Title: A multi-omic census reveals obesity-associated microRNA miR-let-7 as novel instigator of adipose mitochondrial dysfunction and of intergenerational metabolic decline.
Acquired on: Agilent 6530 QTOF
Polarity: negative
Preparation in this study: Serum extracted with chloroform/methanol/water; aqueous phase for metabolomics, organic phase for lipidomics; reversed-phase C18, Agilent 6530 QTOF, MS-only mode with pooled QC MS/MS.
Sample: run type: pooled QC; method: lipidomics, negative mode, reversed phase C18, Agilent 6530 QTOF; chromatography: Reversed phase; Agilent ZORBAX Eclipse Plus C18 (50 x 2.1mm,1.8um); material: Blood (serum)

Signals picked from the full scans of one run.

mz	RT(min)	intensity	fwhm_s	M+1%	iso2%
422.145	2.89	1.5e3	12	-	-
253.037	2.89	1.3e3	5	-	-
138.022	2.90	1.4e3	4	-	-
283.043	2.90	1.4e3	9	-	-
165.044	2.91	1.2e3	5	-	-
195.087	2.91	1.2e3	3	-	-
239.061	2.92	2.4e3	4	-	-
151.003	2.92	1.7e3	70	-	-
508.358	2.92	1.6e3	7	-	-
636.426	2.92	1.4e3	8	46	-
225.062	2.92	1.1e3	4	-	-
113.074	2.93	3.0e3	26	-	-
159.980	2.93	2.6e3	10	-	-
983.013	2.93	2.3e3	9	-	-
1647.987	2.93	2.2e3	5	28	-
113.993	2.93	2.0e3	11	-	-
966.001	2.93	1.5e3	7	-	-
956.976	2.93	1.2e3	120	-	-
805.989	2.94	2.8e3	10	26	-
627.019	2.94	2.1e3	10	-	-
255.017	2.94	1.5e3	6	-	-
1040.036	2.94	1.2e3	7	-	-
520.915	2.94	1.1e3	7	-	-
233.032	2.94	2.6e3	6	-	-
709.020	2.94	1.3e3	10	-	-
381.233	2.94	1.2e3	6	-	-
301.005	2.94	1.2e3	6	-	-
341.248	2.96	1.7e3	2	-	-
217.126	2.96	1.6e3	6	-	-
219.008	2.96	1.2e3	10	-	-
687.416	2.97	1.6e3	3	-	-
576.431	2.98	1.4e3	7	-	-
354.211	2.98	1.1e3	9	-	-
359.001	2.98	1.6e3	37	-	-
280.979	2.98	1.1e3	5	-	-
685.435	2.99	1.8e3	5	50	-
197.054	2.99	1.6e3	40	-	-
639.456	2.99	1.4e3	6	-	-
294.182	2.99	1.1e3	21	-	-
376.105	3.00	2.3e3	124	-	-
578.235	3.00	1.8e3	7	-	-
943.474	3.00	1.5e3	6	-	-
823.238	3.00	1.5e3	9	-	-
767.449	3.00	1.2e3	6	54	-
735.220	3.00	1.1e3	8	-	-
517.220	3.01	2.2e3	5	28	-
277.188	3.01	2.1e3	18	-	-
253.035	3.01	1.6e3	24	-	-
597.368	3.01	1.5e3	3	-	-
607.466	3.01	1.4e3	3	-	-
395.202	3.01	1.3e3	3	-	-
642.423	3.01	1.3e3	3	-	-
557.457	3.01	1.1e3	3	-	-
378.101	3.01	1.1e3	3	-	-
811.678	3.02	2.9e3	4	60	-
473.212	3.02	2.6e3	8	-	-
741.236	3.02	2.6e3	7	34	-
277.191	3.02	1.9e3	9	-	-
291.202	3.02	1.8e3	30	-	-
422.135	3.02	1.8e3	8	-	-
555.218	3.02	1.6e3	7	-	-
713.435	3.02	1.2e3	4	-	-
599.223	3.02	1.2e3	6	-	-
269.092	3.02	1.1e3	17	-	-
675.463	3.02	1.1e3	4	54	-
315.192	3.02	1.1e3	5	-	-
377.096	3.02	1.1e3	22	-	-
861.469	3.03	2.8e3	4	52	-
609.443	3.03	2.8e3	4	-	-
596.369	3.03	2.5e3	5	-	-
975.682	3.03	2.3e3	5	62	-
479.258	3.03	2.3e3	6	39	-
225.008	3.03	2.2e3	6	-	-
937.455	3.03	2.0e3	5	49	-
1051.667	3.03	1.9e3	4	76	-
969.667	3.03	1.8e3	4	65	-
493.258	3.03	1.8e3	5	33	-
283.038	3.03	1.8e3	4	-	-
887.664	3.03	1.7e3	4	61	-
1057.679	3.03	1.7e3	4	72	-
179.059	3.03	1.5e3	29	-	-
735.466	3.03	1.5e3	6	-	-
352.224	3.03	1.5e3	9	-	-
531.255	3.03	1.4e3	6	-	-
631.433	3.03	1.4e3	5	-	-
203.035	3.03	1.1e3	14	-	-
1019.457	3.03	1.1e3	6	64	-
1133.670	3.03	1.1e3	5	-	-
276.996	3.03	2.9e3	165	-	-
313.194	3.03	2.9e3	7	-	-
1176.234	3.03	2.8e3	7	45	-
351.228	3.03	2.7e3	6	-	-
405.226	3.03	2.0e3	7	-	-
449.252	3.03	2.0e3	5	-	-
747.252	3.03	1.9e3	8	-	-
660.236	3.03	1.8e3	6	-	-
401.137	3.03	1.6e3	12	-	-
477.203	3.03	1.5e3	5	-	-
473.277	3.03	1.3e3	9	-	-
321.003	3.04	1.6e3	11	-	-
